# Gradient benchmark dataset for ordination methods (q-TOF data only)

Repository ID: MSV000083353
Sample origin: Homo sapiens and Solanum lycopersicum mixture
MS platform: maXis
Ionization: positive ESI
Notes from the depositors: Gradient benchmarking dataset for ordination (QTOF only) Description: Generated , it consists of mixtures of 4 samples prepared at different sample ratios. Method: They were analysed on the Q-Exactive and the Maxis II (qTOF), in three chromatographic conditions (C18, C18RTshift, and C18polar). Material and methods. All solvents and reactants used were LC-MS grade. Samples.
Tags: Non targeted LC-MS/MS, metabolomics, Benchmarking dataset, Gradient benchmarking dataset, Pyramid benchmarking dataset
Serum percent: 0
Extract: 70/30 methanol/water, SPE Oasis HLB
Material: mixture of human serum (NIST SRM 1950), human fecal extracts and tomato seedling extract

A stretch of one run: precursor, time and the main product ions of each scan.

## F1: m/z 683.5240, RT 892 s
107.0871 = 4 | 123.1184 = 4 | 135.1158 = 5 | 147.1162 = 4 | 163.1488 = 4 | 173.1328 = 4 | 261.2209 = 7 | 311.2593 = 8 | 317.2513 = 5 | 401.2671 = 100 | 402.2677 = 32 | 403.2816 = 15 | 404.2953 = 6 | 510.4872 = 4 | 571.4713 = 31 | 572.4711 = 10 | 581.4931 = 4 | 683.5211 = 92

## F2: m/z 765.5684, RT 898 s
117.0930 = 10 | 151.0747 = 10 | 173.1244 = 7 | 184.0769 = 19 | 185.1166 = 6 | 192.1096 = 7 | 207.1424 = 7 | 253.1580 = 9 | 333.1790 = 7 | 339.2668 = 8 | 357.2844 = 7 | 403.2825 = 23 | 464.2750 = 16 | 596.4293 = 6 | 601.4771 = 7 | 705.5573 = 18 | 706.5397 = 7 | 765.5627 = 100

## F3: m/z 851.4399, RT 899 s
135.1127 = 3 | 261.2666 = 4 | 280.2162 = 3 | 281.0249 = 4 | 283.1494 = 3 | 293.1669 = 3 | 316.1595 = 4 | 327.2829 = 3 | 401.2640 = 64 | 402.2299 = 5 | 402.2711 = 14 | 575.4980 = 5 | 683.4243 = 6 | 683.5204 = 100 | 684.4137 = 3 | 684.5217 = 60 | 685.5258 = 16 | 848.6096 = 4

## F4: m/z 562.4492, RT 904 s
124.0071 = 4 | 228.2336 = 2 | 238.2472 = 3 | 252.2678 = 3 | 281.2948 = 15 | 282.2780 = 100 | 299.3061 = 17 | 309.3271 = 12 | 310.3105 = 95 | 311.3118 = 4 | 320.2250 = 8 | 327.3350 = 12 | 334.2423 = 12 | 335.2452 = 6 | 336.2444 = 2 | 352.2461 = 5 | 544.4266 = 2

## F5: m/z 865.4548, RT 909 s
133.0972 = 3 | 175.1339 = 4 | 269.1406 = 3 | 307.1576 = 3 | 323.2560 = 5 | 324.2485 = 3 | 333.9947 = 3 | 337.1548 = 3 | 339.2323 = 2 | 348.1845 = 3 | 357.2759 = 3 | 697.5382 = 100 | 698.4549 = 3 | 698.5402 = 55 | 699.5483 = 13 | 819.4363 = 3

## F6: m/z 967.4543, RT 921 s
139.0968 = 4 | 165.0918 = 3 | 519.2971 = 9 | 520.2996 = 3 | 521.2960 = 6 | 523.2950 = 3 | 583.1832 = 3 | 769.0218 = 3 | 799.4104 = 4 | 799.5318 = 100 | 799.6664 = 4 | 799.7262 = 3 | 800.5349 = 56 | 801.5258 = 11

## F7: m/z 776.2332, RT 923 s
223.0623 = 52 | 225.0411 = 16 | 281.0486 = 15 | 285.0129 = 24 | 297.0819 = 16 | 299.0620 = 55 | 300.0621 = 12 | 301.0659 = 11 | 341.0202 = 13 | 355.0713 = 100 | 356.0687 = 31 | 357.0657 = 19 | 359.0289 = 36 | 360.0283 = 22 | 371.1025 = 23 | 372.1009 = 13 | 373.0952 = 13 | 429.0881 = 33

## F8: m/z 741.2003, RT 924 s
149.0450 = 19 | 167.0562 = 37 | 207.0335 = 8 | 221.0817 = 10 | 225.0431 = 17 | 239.0946 = 20 | 281.0498 = 21 | 285.0092 = 11 | 299.0612 = 100 | 300.0618 = 15 | 344.9777 = 14 | 355.0709 = 16 | 359.0289 = 47 | 360.0283 = 15 | 361.0260 = 10 | 415.0365 = 19 | 416.0417 = 10 | 429.0853 = 13

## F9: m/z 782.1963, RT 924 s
184.0742 = 46 | 223.0606 = 13 | 225.0683 = 6 | 227.0423 = 9 | 285.0044 = 8 | 299.0598 = 11 | 300.0600 = 13 | 301.0604 = 10 | 355.0713 = 16 | 356.0727 = 12 | 357.0719 = 28 | 358.0739 = 13 | 359.0233 = 13 | 359.0701 = 12 | 360.0251 = 10 | 361.0215 = 8 | 362.0269 = 8 | 782.1893 = 100

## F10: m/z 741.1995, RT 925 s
147.0659 = 10 | 149.0451 = 23 | 167.0546 = 49 | 221.0856 = 11 | 225.0416 = 30 | 239.0954 = 39 | 281.0520 = 26 | 285.0106 = 14 | 299.0617 = 100 | 300.0635 = 26 | 301.0612 = 15 | 341.0179 = 14 | 344.9775 = 20 | 355.0707 = 20 | 359.0288 = 63 | 360.0268 = 14 | 415.0357 = 21 | 416.0378 = 10

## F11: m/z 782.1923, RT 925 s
184.0717 = 19 | 223.0658 = 6 | 224.0639 = 5 | 285.0086 = 7 | 299.0611 = 6 | 300.0618 = 4 | 301.0610 = 8 | 302.0594 = 4 | 355.0731 = 8 | 356.0687 = 10 | 357.0656 = 21 | 358.0690 = 10 | 359.0298 = 5 | 359.0648 = 5 | 360.0302 = 4 | 361.0254 = 7 | 373.0952 = 4 | 782.1897 = 100

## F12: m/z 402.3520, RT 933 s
121.0656 = 6 | 123.0406 = 3 | 124.0446 = 3 | 136.0520 = 32 | 137.0242 = 3 | 137.0602 = 100 | 138.0658 = 33 | 139.0738 = 4 | 149.0600 = 6 | 150.0679 = 9 | 151.0723 = 3 | 159.0790 = 7 | 163.0737 = 12 | 177.0909 = 83 | 178.0939 = 6 | 191.1131 = 3 | 192.1134 = 11 | 400.3600 = 4

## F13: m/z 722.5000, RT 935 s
383.1484 = 5 | 439.1978 = 15 | 440.2045 = 5 | 495.2648 = 62 | 496.2692 = 22 | 551.2548 = 4 | 551.3287 = 100 | 552.3274 = 25 | 553.3425 = 6 | 597.4857 = 4 | 607.3896 = 49 | 608.4008 = 20 | 609.4000 = 6 | 663.3680 = 3 | 663.4568 = 36 | 664.4608 = 12 | 665.4669 = 4 | 685.4442 = 24

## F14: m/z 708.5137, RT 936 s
93.0724 = 8 | 134.9814 = 21 | 439.2044 = 23 | 495.2644 = 98 | 496.2740 = 28 | 551.3290 = 100 | 552.3320 = 24 | 575.5010 = 12 | 593.4591 = 22 | 594.4551 = 9 | 597.4850 = 22 | 607.3914 = 87 | 608.3937 = 34 | 609.3918 = 11 | 663.4492 = 37 | 664.4740 = 20 | 705.4433 = 13 | 706.4453 = 12

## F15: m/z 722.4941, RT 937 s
439.2048 = 19 | 440.2051 = 5 | 495.2665 = 100 | 496.2699 = 30 | 497.2751 = 5 | 551.2416 = 3 | 551.3284 = 86 | 552.3310 = 30 | 553.3339 = 6 | 607.3897 = 58 | 608.3936 = 26 | 609.3992 = 3 | 663.4537 = 30 | 664.4575 = 15 | 665.4575 = 3 | 685.4337 = 22

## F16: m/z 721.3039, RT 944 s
439.2040 = 19 | 440.1945 = 5 | 495.1912 = 5 | 495.2654 = 99 | 496.2677 = 26 | 497.2724 = 5 | 551.3281 = 100 | 552.3322 = 36 | 553.3842 = 27 | 554.3891 = 18 | 597.4849 = 4 | 607.2932 = 4 | 607.3904 = 78 | 608.3939 = 25 | 609.3951 = 5 | 663.4539 = 49 | 664.4576 = 20 | 665.4506 = 4

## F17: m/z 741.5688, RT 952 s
109.0667 = 6 | 135.1150 = 5 | 147.1164 = 6 | 175.1313 = 5 | 184.0726 = 9 | 195.0470 = 7 | 197.0099 = 5 | 299.2010 = 6 | 337.2729 = 8 | 342.2821 = 5 | 344.2962 = 7 | 377.2687 = 6 | 469.2862 = 6 | 571.4575 = 13 | 572.4782 = 7 | 629.4778 = 10 | 739.5511 = 6 | 741.5664 = 100

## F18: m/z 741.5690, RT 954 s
95.0861 = 5 | 165.0882 = 7 | 169.0756 = 4 | 175.1375 = 5 | 189.1654 = 4 | 203.1841 = 5 | 304.2637 = 5 | 321.2552 = 4 | 335.2434 = 4 | 337.2714 = 6 | 379.1706 = 5 | 379.2780 = 7 | 409.6786 = 4 | 487.3925 = 5 | 571.4824 = 11 | 629.4911 = 4 | 681.3812 = 4 | 741.5626 = 100

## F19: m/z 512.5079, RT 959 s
95.0855 = 7 | 226.2591 = 6 | 236.2303 = 6 | 237.2465 = 6 | 240.2709 = 9 | 242.2468 = 57 | 243.2507 = 12 | 252.2671 = 72 | 253.2721 = 10 | 256.2547 = 6 | 270.2789 = 100 | 271.2833 = 24 | 283.2598 = 6 | 288.2915 = 9 | 476.4873 = 17 | 494.4918 = 70 | 495.4961 = 32 | 512.5063 = 8

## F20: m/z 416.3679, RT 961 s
97.0659 = 3 | 119.0858 = 6 | 122.0757 = 2 | 123.0548 = 2 | 123.0788 = 4 | 124.0861 = 2 | 150.0681 = 20 | 151.0475 = 3 | 151.0754 = 100 | 152.0788 = 7 | 164.0862 = 3 | 177.0888 = 6 | 191.1056 = 30 | 192.1053 = 3

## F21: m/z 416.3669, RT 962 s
122.0732 = 3 | 123.0805 = 3 | 150.0678 = 22 | 151.0753 = 100 | 152.0805 = 12 | 173.0973 = 3 | 177.0914 = 7 | 191.1070 = 23 | 192.1092 = 3 | 205.1241 = 3 | 416.3642 = 14

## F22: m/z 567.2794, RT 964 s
172.0488 = 10 | 208.2086 = 9 | 224.2353 = 44 | 225.2391 = 6 | 236.2369 = 100 | 237.2409 = 12 | 254.2506 = 20 | 255.2500 = 10 | 277.2866 = 5 | 282.2800 = 31 | 284.2933 = 7 | 299.3074 = 6 | 304.2684 = 6 | 310.2668 = 6 | 310.3131 = 29 | 311.3134 = 7 | 438.3481 = 76 | 439.3475 = 25

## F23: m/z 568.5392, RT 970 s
121.0995 = 4 | 209.1137 = 4 | 252.2691 = 18 | 253.2438 = 6 | 253.2693 = 6 | 264.2688 = 100 | 265.2718 = 22 | 266.2806 = 4 | 281.2914 = 5 | 282.2791 = 30 | 283.2842 = 12 | 290.2434 = 5 | 299.3089 = 5 | 310.3159 = 9 | 311.3191 = 7 | 323.2068 = 4 | 502.5050 = 5 | 551.5199 = 4

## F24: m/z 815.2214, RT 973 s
149.0437 = 12 | 167.0541 = 35 | 221.0833 = 18 | 225.0443 = 27 | 239.0957 = 51 | 240.0986 = 12 | 266.9966 = 14 | 281.0517 = 15 | 285.0133 = 22 | 286.0112 = 12 | 299.0610 = 76 | 300.0641 = 24 | 344.9729 = 12 | 355.0706 = 100 | 356.0733 = 19 | 359.0267 = 24 | 360.0294 = 12 | 415.0364 = 17

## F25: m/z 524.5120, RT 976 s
123.0773 = 3 | 181.0815 = 2 | 197.0793 = 2 | 242.2486 = 2 | 252.2683 = 12 | 264.2683 = 100 | 265.2703 = 23 | 266.2807 = 3 | 282.2784 = 21 | 283.2817 = 3

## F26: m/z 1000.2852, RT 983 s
223.0681 = 15 | 281.0500 = 11 | 297.0799 = 12 | 299.0581 = 31 | 300.0620 = 14 | 301.0549 = 15 | 355.0700 = 100 | 356.0727 = 33 | 357.0747 = 17 | 359.0306 = 23 | 361.0242 = 9 | 371.0954 = 18 | 372.1038 = 10 | 373.0937 = 20 | 429.0923 = 26 | 430.0875 = 11 | 431.0877 = 13 | 445.1177 = 9

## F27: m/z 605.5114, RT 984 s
121.1086 = 5 | 149.1345 = 6 | 194.1292 = 5 | 223.1004 = 6 | 277.0948 = 5 | 310.3106 = 5 | 321.2407 = 5 | 323.2208 = 6 | 323.2570 = 88 | 324.2511 = 10 | 324.3423 = 5 | 361.1562 = 5 | 437.2670 = 5 | 543.4420 = 5 | 602.5001 = 5 | 603.4041 = 6 | 603.4700 = 6 | 605.5084 = 100

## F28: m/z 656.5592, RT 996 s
108.0860 = 3 | 111.1209 = 5 | 181.0836 = 3 | 196.1530 = 3 | 197.0921 = 3 | 201.1715 = 3 | 252.2677 = 3 | 266.2987 = 3 | 282.2779 = 39 | 283.2815 = 6 | 292.1450 = 3 | 303.2385 = 5 | 355.2043 = 3 | 377.2595 = 3 | 638.5518 = 5 | 639.5374 = 5 | 654.5574 = 3 | 656.5577 = 100
